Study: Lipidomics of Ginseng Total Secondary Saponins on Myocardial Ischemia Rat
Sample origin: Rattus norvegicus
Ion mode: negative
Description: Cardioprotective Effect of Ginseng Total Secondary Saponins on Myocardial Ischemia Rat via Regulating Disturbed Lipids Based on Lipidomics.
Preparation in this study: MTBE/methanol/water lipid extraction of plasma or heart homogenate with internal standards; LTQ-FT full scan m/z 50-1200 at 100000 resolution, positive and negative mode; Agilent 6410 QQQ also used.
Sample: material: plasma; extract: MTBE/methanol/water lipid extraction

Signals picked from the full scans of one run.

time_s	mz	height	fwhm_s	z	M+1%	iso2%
176	868.395	3.6e4	4	2	69	-
197	723.503	3.2e4	7	1	43	-
202	836.588	4.1e4	5	1	55	10
224	429.196	1.6e4	5	-	-	-
288	456.237	1.4e5	4	1	18	-
288	456.231	2.4e4	4	-	-	-
288	524.225	2.2e4	4	-	-	-
288	867.477	1.9e4	4	-	-	-
297	456.237	7.9e5	4	1	20	1
297	867.475	2.6e5	4	1	41	-
297	524.224	1.1e5	5	1	19	-
297	935.463	3.6e4	4	-	-	-
297	857.447	2.6e4	4	-	-	-
297	473.227	2.4e4	5	1	16	-
297	586.195	2.2e4	5	1	26	-
297	713.473	2.1e4	5	1	32	26
298	740.493	1.6e4	5	1	44	-
415	512.300	6.4e4	7	1	24	-
423	586.316	4.5e4	7	1	29	3
428	562.316	5.3e4	7	1	28	-
435	538.316	1.8e5	9	1	30	3
435	619.290	5.8e4	7	1	34	5
435	606.303	2.3e4	8	1	34	-
444	581.321	3.0e4	7	1	27	-
445	564.331	8.9e5	7	1	27	4
445	1083.667	2.7e4	5	1	64	-
445	633.322	2.5e4	8	-	-	-
446	1107.667	2.0e4	7	1	76	25
448	588.331	1.1e6	5	1	29	4
448	605.321	2.4e4	7	1	30	-
449	526.316	6.3e4	5	1	25	-
451	740.493	3.1e4	15	1	41	9
452	612.330	1.1e6	5	1	29	4
452	680.318	5.0e4	5	1	38	-
452	629.321	1.8e4	5	1	37	-
452	552.331	1.6e4	6	-	-	-
453	564.307	2.4e4	8	-	-	-
454	694.289	1.8e4	11	1	35	-
454	1155.665	1.7e4	5	1	61	-
455	632.318	1.4e5	10	1	32	5
455	581.321	6.4e4	5	1	27	-
455	578.302	2.0e4	11	1	32	23
455	836.588	1.9e4	33	1	68	-
455	564.354	1.6e4	11	1	27	-
456	1083.665	2.4e5	6	1	57	24
456	723.503	3.2e4	10	1	47	-
456	610.336	2.9e4	6	1	35	-
456	554.302	2.1e4	9	1	31	40
456	1151.653	1.8e4	7	1	58	-
457	588.330	3.2e6	8	1	27	4
457	564.330	3.0e6	9	1	23	3
457	1107.665	3.3e5	6	1	59	22
457	1131.665	1.6e5	7	1	60	18
457	634.336	1.7e4	7	-	-	-
459	656.318	8.2e4	9	1	33	-
459	605.321	3.7e4	9	1	27	-
460	1039.604	1.9e4	4	1	36	-
461	483.273	1.3e5	7	1	25	2
461	496.269	8.3e4	4	1	25	-
461	1002.607	4.1e4	5	1	49	-
461	1026.608	3.2e4	5	1	52	-
461	476.279	2.0e4	6	-	-	-
461	1015.602	1.8e4	5	1	48	-
462	500.279	6.8e4	4	1	28	-
462	713.474	2.8e4	21	1	45	26
465	552.331	1.3e5	6	1	29	-
466	540.330	2.6e6	7	1	21	2
466	1059.665	5.7e4	7	1	57	15
466	1047.665	2.6e4	5	1	60	-
467	1035.665	2.8e5	6	1	51	15
467	608.318	1.4e5	8	1	29	4
467	557.321	3.6e4	9	1	33	-
467	1103.653	2.6e4	5	1	55	-
467	530.302	2.5e4	6	1	29	43
467	522.284	2.3e4	6	-	-	-
467	670.289	2.3e4	6	1	29	-
469	820.517	2.5e4	5	1	39	-
470	614.346	5.9e4	6	1	35	-
471	483.273	1.1e6	6	1	22	1
471	809.464	3.5e4	5	1	43	-
471	1002.605	1.6e4	6	1	53	-
473	967.553	4.5e5	5	1	48	13
473	551.260	1.4e5	7	1	23	3
473	740.492	6.4e4	9	1	40	7
473	989.535	4.4e4	5	1	46	-
473	853.577	4.0e4	8	1	49	14
473	936.559	3.4e4	5	1	50	-
473	613.230	1.8e4	7	-	-	-
474	452.279	2.2e4	4	-	-	-
475	1046.594	2.1e4	10	1	56	-
475	550.351	2.1e4	6	1	24	-
476	978.606	2.5e5	9	1	49	17
477	522.284	6.6e4	7	1	21	-
477	1017.617	2.6e4	7	1	66	-
477	558.324	1.7e4	12	-	-	-
479	1052.654	2.5e4	9	1	58	-
480	540.330	5.5e6	9	1	23	2
480	1085.680	2.5e4	8	1	82	-
481	1035.662	1.6e6	8	1	54	16
481	1103.652	7.5e4	9	1	54	17
481	517.831	5.7e4	7	2	50	-
481	530.302	3.1e4	13	-	-	-
483	586.336	7.9e4	8	1	32	-
483	480.310	1.6e4	11	-	-	-
484	608.318	1.9e5	12	1	24	-
484	557.321	7.1e4	12	-	-	-
484	670.289	2.4e4	13	-	-	-
485	947.612	1.9e5	5	1	45	14
485	1061.679	6.3e4	7	1	59	21
486	905.565	2.6e4	3	-	-	-
486	520.266	1.7e4	4	-	-	-
487	452.279	1.7e5	5	1	21	-
487	590.346	6.8e4	13	1	33	-
487	511.294	1.6e4	5	-	-	-
488	962.575	8.1e4	5	1	49	17
488	614.346	2.3e4	6	-	-	-
489	1004.621	3.3e5	7	1	49	18
489	740.493	5.5e4	23	1	45	-
489	853.577	3.6e4	13	1	46	-
489	1072.609	2.5e4	6	1	50	-
490	1019.584	7.0e5	5	1	52	17
490	577.276	1.3e5	10	1	26	4
490	509.792	1.9e4	5	-	-	-
491	509.288	2.6e6	8	1	20	2
491	1041.567	5.2e4	6	1	46	19
491	689.352	1.6e4	6	-	-	-
491	988.591	2.4e4	6	1	51	-
491	639.246	1.6e4	9	-	-	-
492	1046.632	3.0e4	5	1	56	-
493	582.341	1.9e5	6	1	26	-
493	478.294	3.7e4	4	-	-	-
494	1030.638	1.4e5	7	1	55	18
494	826.559	1.8e4	17	-	-	-
495	1061.681	2.9e4	7	1	53	21
496	566.346	2.8e6	8	1	29	4
496	713.474	3.1e4	16	1	39	-
497	634.334	1.5e5	7	1	28	5
497	1087.697	1.3e5	6	1	58	19
497	583.337	5.2e4	7	1	28	-
497	556.318	2.6e4	8	-	-	-
497	696.305	2.0e4	8	1	35	-
501	1047.702	2.6e4	5	1	56	-
502	526.352	1.4e5	6	1	26	-
502	999.643	5.2e4	7	1	52	16
502	594.339	2.1e4	6	1	28	-
503	959.649	2.5e4	5	1	39	-
503	592.362	2.2e4	6	1	37	-
504	957.596	4.8e4	5	1	49	12
504	546.282	2.8e4	8	1	30	-
505	616.362	5.0e4	8	1	33	7
506	478.294	2.9e5	6	1	26	2
506	524.336	3.8e4	8	1	27	11
513	554.347	3.2e5	7	1	29	4
513	622.334	4.1e4	8	1	25	-
513	571.337	1.7e4	7	1	28	-
515	592.362	2.0e5	7	1	30	5
515	608.357	4.7e4	9	1	37	6
515	554.338	1.9e4	10	-	-	-
515	660.350	1.6e4	7	1	36	-
518	599.321	6.9e4	8	1	25	3
518	620.355	2.2e4	7	1	26	-
519	552.368	1.8e5	7	1	29	4
523	596.358	1.1e5	7	1	29	5
527	580.363	3.4e4	7	1	28	-
529	853.578	1.6e4	15	1	48	-
530	908.604	6.3e4	5	1	55	19
530	740.493	4.1e4	16	-	-	-
530	713.474	2.9e4	16	1	41	30
531	1091.728	2.2e5	6	1	60	18
531	568.340	3.6e4	5	-	-	-
531	1159.716	1.6e4	6	1	56	-
532	568.373	2.4e4	6	-	-	-
540	480.310	3.1e4	6	1	20	-
540	704.337	1.6e4	18	1	32	-
541	698.320	2.8e4	10	1	36	-
542	636.349	1.9e5	11	1	31	-
542	585.352	7.8e4	10	1	31	-
543	1159.716	5.2e4	8	1	60	19
543	723.503	3.9e4	8	1	39	-
543	558.333	3.3e4	11	1	28	38
543	1108.718	2.4e4	8	1	65	-
543	594.378	1.8e4	8	-	-	-
544	568.361	7.7e6	9	1	27	3
545	1091.726	1.2e6	7	1	60	21
545	545.864	2.7e4	6	2	50	-
546	614.368	6.5e4	8	1	29	-
546	568.285	1.8e4	7	-	-	-
546	508.341	3.6e4	9	-	-	-
547	1133.738	4.1e5	4	1	67	24
547	568.350	2.0e5	7	1	18	-
547	1003.676	2.6e4	4	1	47	-
549	611.352	3.3e4	7	-	-	-
550	1045.686	2.6e4	7	-	-	-
550	610.254	1.6e4	15	3	69	-
551	610.394	6.5e4	6	1	22	-
551	480.310	5.8e4	7	-	-	-
551	550.352	3.3e4	13	1	36	-
551	610.308	3.3e4	14	1	34	-
551	610.455	2.3e4	15	1	31	-
551	610.279	2.2e4	14	1	30	-
